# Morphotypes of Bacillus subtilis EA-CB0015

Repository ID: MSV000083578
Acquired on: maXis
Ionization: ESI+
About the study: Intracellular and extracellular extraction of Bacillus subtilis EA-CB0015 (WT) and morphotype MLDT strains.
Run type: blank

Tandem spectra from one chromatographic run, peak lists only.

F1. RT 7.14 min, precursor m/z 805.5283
#peak_mz	abundance
133.0902	1
281.2466	3
282.2529	4
283.2533	1
305.2444	5
306.2468	1
507.2711	1
717.4752	1
801.4758	1
802.4875	1
803.4816	1
805.5295	100

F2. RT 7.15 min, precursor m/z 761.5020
#peak_mz	abundance
281.2453	2
282.2512	1
305.2463	3
757.4502	1
759.4818	1
761.5018	100

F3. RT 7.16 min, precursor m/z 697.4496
#peak_mz	abundance
281.2472	53
282.2501	13
283.2531	2
697.4484	100

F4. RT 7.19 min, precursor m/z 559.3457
#peak_mz	abundance
95.0893	5
107.0914	5
109.1028	10
133.0942	6
134.0962	5
135.1177	5
149.0990	6
149.1284	8
163.1159	4
178.1195	5
221.1401	4
239.1495	5
245.2201	6
249.1878	5
261.1453	4
281.2461	100
291.2723	6
305.2495	41
306.2501	8
307.2616	70
308.2635	21
313.2772	6
352.2992	5
433.2953	5
507.2831	4
556.3505	19
557.3660	9
559.3508	71

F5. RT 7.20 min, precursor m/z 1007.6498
#peak_mz	abundance
133.0875	1
307.2631	7
308.2666	4
309.2700	1
1003.6987	1
1007.6509	100

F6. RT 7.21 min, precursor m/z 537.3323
#peak_mz	abundance
95.0837	6
97.1004	7
107.0854	5
109.1046	5
121.1029	4
123.1164	9
129.0551	4
133.0869	6
135.1154	5
163.1494	5
177.1129	8
191.1419	3
251.0460	4
253.2183	4
263.2411	3
281.2480	100
282.2520	21
299.3012	5
305.2473	6
307.2623	56
308.2618	12
333.1920	4
363.1767	6
438.2472	8
497.2020	3
497.2661	6
498.2785	6
537.3295	46

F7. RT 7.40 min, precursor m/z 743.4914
#peak_mz	abundance
265.2526	1
307.2629	1
308.2669	2
309.2685	1
413.2181	1
741.4775	1
743.4916	100

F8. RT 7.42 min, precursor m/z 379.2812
#peak_mz	abundance
95.0832	5
128.1184	4
141.0744	6
147.1190	4
149.0104	4
161.0984	4
201.0847	6
209.0637	4
233.0665	4
239.1992	5
251.0737	7
294.0997	5
302.1770	4
321.0864	5
321.1337	4
321.2833	4
341.2253	6
357.2270	10
358.2033	4
358.2375	7
360.1911	5
379.2817	100

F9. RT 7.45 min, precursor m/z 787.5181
#peak_mz	abundance
307.2657	2
308.2670	2
333.2781	2
731.4843	1
783.5054	1
785.5011	9
787.5179	100

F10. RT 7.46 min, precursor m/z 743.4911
#peak_mz	abundance
307.2581	1
308.2732	1
741.4747	7
743.4905	100

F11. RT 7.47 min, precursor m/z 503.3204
#peak_mz	abundance
133.0862	3
283.2620	74
284.2668	15
285.2683	2
307.2641	11
308.2644	4
503.3183	100

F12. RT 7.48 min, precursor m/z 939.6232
#peak_mz	abundance
283.2627	5
284.2664	4
285.2677	1
939.6245	100

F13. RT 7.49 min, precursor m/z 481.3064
#peak_mz	abundance
283.2623	64
284.2652	10
285.2686	2
479.3333	20
481.3059	100

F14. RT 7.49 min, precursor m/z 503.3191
#peak_mz	abundance
95.0860	8
100.0835	4
111.0798	4
119.0912	6
133.0887	9
147.0652	3
167.1070	3
171.1355	3
219.1674	4
237.1821	5
259.0630	4
283.2617	100
284.2081	5
284.2680	25
307.2620	71
308.2658	16
309.2676	6
345.9693	3
421.2521	4
422.2515	5
501.3101	4
501.3547	3
501.3983	24
503.3192	56

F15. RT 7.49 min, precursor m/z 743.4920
#peak_mz	abundance
97.1038	1
195.0033	1
283.2603	1
307.2618	2
308.2671	2
309.2700	1
311.2961	1
333.2823	1
627.4129	1
741.4761	9
743.4911	100

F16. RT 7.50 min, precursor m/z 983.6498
#peak_mz	abundance
113.0970	4
133.0347	3
133.0865	4
283.2566	15
284.2620	9
285.2700	5
307.2582	18
308.2647	6
377.1160	3
378.1505	4
395.3516	4
442.0911	4
455.2468	4
519.7628	3
597.2510	4
608.7181	4
684.2911	4
813.5320	5
895.5980	34
896.4937	4
896.6106	22
897.6105	3
941.4181	4
979.6147	5
979.6571	5
980.6447	6
981.6407	10
983.6530	100

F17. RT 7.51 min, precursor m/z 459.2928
#peak_mz	abundance
283.2629	100
284.2649	18
459.2930	55

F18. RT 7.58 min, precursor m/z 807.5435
#peak_mz	abundance
283.2620	4
284.2662	4
285.2664	1
307.2633	3
309.2784	2
807.5453	100

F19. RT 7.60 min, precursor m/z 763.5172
#peak_mz	abundance
133.0838	1
283.2640	3
284.2664	3
305.2460	1
307.2637	3
308.2694	1
309.2796	3
507.2795	1
763.5171	100

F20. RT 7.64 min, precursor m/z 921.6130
#peak_mz	abundance
133.0869	1
177.1151	1
309.2787	7
310.2831	6
311.2826	1
921.6133	100

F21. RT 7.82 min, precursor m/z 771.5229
#peak_mz	abundance
133.0866	1
309.2780	5
310.2822	2
335.2931	1
336.2971	1
771.5233	100

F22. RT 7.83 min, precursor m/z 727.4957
#peak_mz	abundance
309.2784	3
310.2823	2
335.2951	1
336.2965	1
727.4963	100

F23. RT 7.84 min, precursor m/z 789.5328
#peak_mz	abundance
309.2798	2
310.2803	2
311.2876	1
787.5148	5
789.5339	100

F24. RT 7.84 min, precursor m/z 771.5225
#peak_mz	abundance
133.0878	10
177.1125	3
297.2787	82
298.2810	17
309.2786	83
310.2822	35
311.2826	6
335.2948	4
771.5219	100

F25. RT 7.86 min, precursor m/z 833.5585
#peak_mz	abundance
309.2784	3
310.2815	3
311.2823	1
830.5305	1
831.5422	6
833.5588	100

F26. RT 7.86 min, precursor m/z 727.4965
#peak_mz	abundance
133.0864	6
297.2778	100
298.2815	18
309.2779	37
310.2815	22
311.2860	3
727.4958	70

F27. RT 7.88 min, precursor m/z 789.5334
#peak_mz	abundance
283.2601	1
309.2780	2
310.2814	2
311.2878	1
785.4974	1
786.5017	1
787.5179	8
789.5333	100

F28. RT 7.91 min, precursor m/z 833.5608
#peak_mz	abundance
133.0862	1
177.1239	1
283.2685	1
309.2805	3
310.2792	3
311.2904	1
455.1765	1
829.5310	1
830.5436	1
831.5440	10
833.5610	100

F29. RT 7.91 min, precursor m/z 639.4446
#peak_mz	abundance
297.2786	100
298.2810	17
309.2782	15
310.2809	15
639.4438	43

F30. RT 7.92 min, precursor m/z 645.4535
#peak_mz	abundance
99.0832	1
117.0952	1
118.0923	1
171.0162	1
177.1118	1
285.1818	1
297.2774	2
298.2837	1
299.2812	1
305.2461	1
375.1910	1
376.2010	1
603.0964	1
642.4238	1
643.4332	1
645.4542	100

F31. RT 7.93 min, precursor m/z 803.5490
#peak_mz	abundance
133.0891	1
195.0010	1
277.2165	1
283.2622	5
284.2632	1
323.2924	3
324.2973	3
745.5084	2
746.5096	1
803.5486	100

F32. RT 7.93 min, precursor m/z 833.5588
#peak_mz	abundance
98.9899	1
133.0889	1
140.0795	1
177.1087	1
284.2712	1
309.2778	5
310.2817	2
327.1757	1
335.2885	1
455.1607	1
701.4757	1
829.5404	2
830.5394	2
831.5475	16
833.5613	100

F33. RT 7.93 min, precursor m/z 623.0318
#peak_mz	abundance
269.9359	5
283.2601	4
287.9437	3
289.9387	5
291.9390	4
297.2791	11
311.9474	3
331.9523	12
333.9456	5
351.9588	8
353.9547	4
373.9625	4
391.9766	4
393.9708	23
395.9630	5
413.9763	14
415.9716	17
455.9852	18
457.9837	5
475.9959	23
476.9997	4
477.9884	33
478.9863	5
540.0062	99
541.0085	13
558.0159	34
559.0223	5
623.0309	100

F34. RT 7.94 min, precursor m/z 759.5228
#peak_mz	abundance
283.2626	3
284.2663	1
323.2950	2
324.2968	2
701.4933	1
759.5224	100

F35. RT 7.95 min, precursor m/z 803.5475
#peak_mz	abundance
117.0766	1
195.0032	2
199.1333	1
277.2201	1
281.2510	1
283.2622	4
284.2675	1
323.2948	1
324.2959	2
325.2989	1
538.2687	1
745.5085	3
746.5232	1
801.4955	1
801.5421	1
803.5498	100

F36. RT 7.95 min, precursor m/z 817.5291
#peak_mz	abundance
309.2798	3
310.2811	5
311.2835	1
759.5196	1
760.5290	1
815.5500	4
817.5275	100

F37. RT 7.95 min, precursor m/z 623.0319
#peak_mz	abundance
125.9934	5
248.9805	4
269.9391	4
287.9466	5
289.9425	6
290.9257	5
311.9506	4
329.9570	6
331.9509	13
333.9488	5
351.9589	9
352.9458	4
373.9626	4
393.9695	21
395.9671	4
411.9835	4
413.9757	14
415.9709	13
455.9886	16
457.9828	8
475.9919	22
477.9883	36
478.9900	4
540.0060	99
541.0104	15
558.0159	32
559.0210	4
623.0303	100

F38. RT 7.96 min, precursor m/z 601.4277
#peak_mz	abundance
101.0577	2
123.1180	4
144.1435	2
149.1342	5
185.0784	3
207.1009	3
209.1533	2
221.0710	3
238.9772	3
243.0883	2
245.0815	3
268.2680	2
269.0778	2
303.1548	4
305.2477	4
306.2773	3
309.2799	3
310.3121	2
438.2942	3
492.3174	3
543.3539	2
558.0039	3
564.4026	3
601.4293	100

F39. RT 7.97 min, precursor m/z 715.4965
#peak_mz	abundance
283.2609	3
284.2696	1
323.2926	1
324.2955	2
657.4558	1
715.4959	100

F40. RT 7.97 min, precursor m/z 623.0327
#peak_mz	abundance
125.9929	4
245.9352	5
287.9477	5
289.9442	9
290.9282	3
291.9374	3
311.9453	4
329.9554	4
331.9525	15
332.9354	3
349.9652	5
351.9587	10
353.9564	7
373.9583	4
393.9682	22
395.9654	5
413.9777	13
415.9723	13
455.9861	17
457.9823	7
475.9930	19
477.9890	46
478.9882	4
540.0054	100
541.0095	11
558.0157	28
559.0202	5
623.0322	92

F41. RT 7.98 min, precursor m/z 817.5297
#peak_mz	abundance
121.0678	2
135.0817	4
178.0901	2
185.1169	6
190.1122	2
211.1316	2
239.1617	2
249.1609	3
260.0237	2
269.0577	2
277.2130	4
291.2274	3
309.2914	6
310.2771	6
311.2855	3
396.1554	2
409.1393	2
452.7274	3
460.8065	3
637.3003	5
673.3859	3
698.4855	2
746.5034	2
759.5165	5
811.0182	2
815.3558	2
815.5493	59
817.5300	100

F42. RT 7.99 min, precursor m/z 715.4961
#peak_mz	abundance
283.2652	5
284.2653	1
323.2951	1
324.2959	1
325.3013	1
715.4971	100

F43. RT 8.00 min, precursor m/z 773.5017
#peak_mz	abundance
133.0815	2
163.0424	1
177.0935	1
184.0881	1
309.2773	5
310.2831	5
311.3016	1
375.2183	1
389.2393	1
436.7845	1
769.5032	1
771.3542	1
771.4163	1
771.5242	34
773.5018	100

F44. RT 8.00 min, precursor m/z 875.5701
#peak_mz	abundance
101.0417	1
133.0860	2
135.1186	1
171.0644	1
175.0990	1
181.1609	1
189.9989	1
207.1405	1
243.1391	1
259.1743	1
273.2619	1
307.2498	1
308.2665	1
309.2802	18
310.2804	10
311.2937	5
313.2697	1
365.0313	1
381.2985	1
393.1960	1
423.2012	1
457.0190	1
465.2609	1
726.7876	1
871.5709	2
872.5537	1
873.5742	6
875.5722	100

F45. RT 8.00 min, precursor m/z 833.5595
#peak_mz	abundance
831.5446	100
833.5599	87

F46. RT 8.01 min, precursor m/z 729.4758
#peak_mz	abundance
133.0873	1
157.1224	1
177.1153	1
297.2722	1
309.2763	3
310.2827	2
311.2830	1
683.4629	1
726.4999	1
727.4949	16
729.4766	100

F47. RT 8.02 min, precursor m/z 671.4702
#peak_mz	abundance
124.0354	1
133.0858	1
231.1742	1
283.2186	1
283.2626	11
284.2615	2
285.2697	1
311.2963	1
324.2993	1
325.2987	1
331.1891	1
414.2896	1
437.2302	1
447.2963	1
483.2839	1
671.4708	100

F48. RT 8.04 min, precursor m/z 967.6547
#peak_mz	abundance
309.2863	1
311.2924	10
312.2982	6
313.3009	1
356.3232	1
807.5437	1
963.6174	1
964.6249	1
965.6375	4
967.6541	100

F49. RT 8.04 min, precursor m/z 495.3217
#peak_mz	abundance
117.0929	8
149.1322	7
211.1837	8
223.1103	8
237.1500	6
247.2467	8
249.2543	7
309.2686	14
311.2920	100
312.2966	15
322.7567	7
354.1499	7
358.7828	6
429.3100	7
480.2249	8
495.3177	47

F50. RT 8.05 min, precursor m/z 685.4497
#peak_mz	abundance
95.0869	1
99.0810	1
121.0660	1
157.1216	1
159.1470	1
165.1265	1
177.1142	2
179.1756	1
189.1299	1
195.1262	1
219.1703	2
263.2384	1
277.2171	3
295.2274	2
309.2740	2
310.2800	2
311.2871	1
336.7448	1
337.2731	1
349.1916	1
355.2781	2
356.2901	1
403.1893	1
509.3065	1
566.5332	1
597.4149	1
683.4714	24
685.4493	100

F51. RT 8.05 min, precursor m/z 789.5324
#peak_mz	abundance
309.2819	3
311.2937	3
787.5178	79
789.5317	100
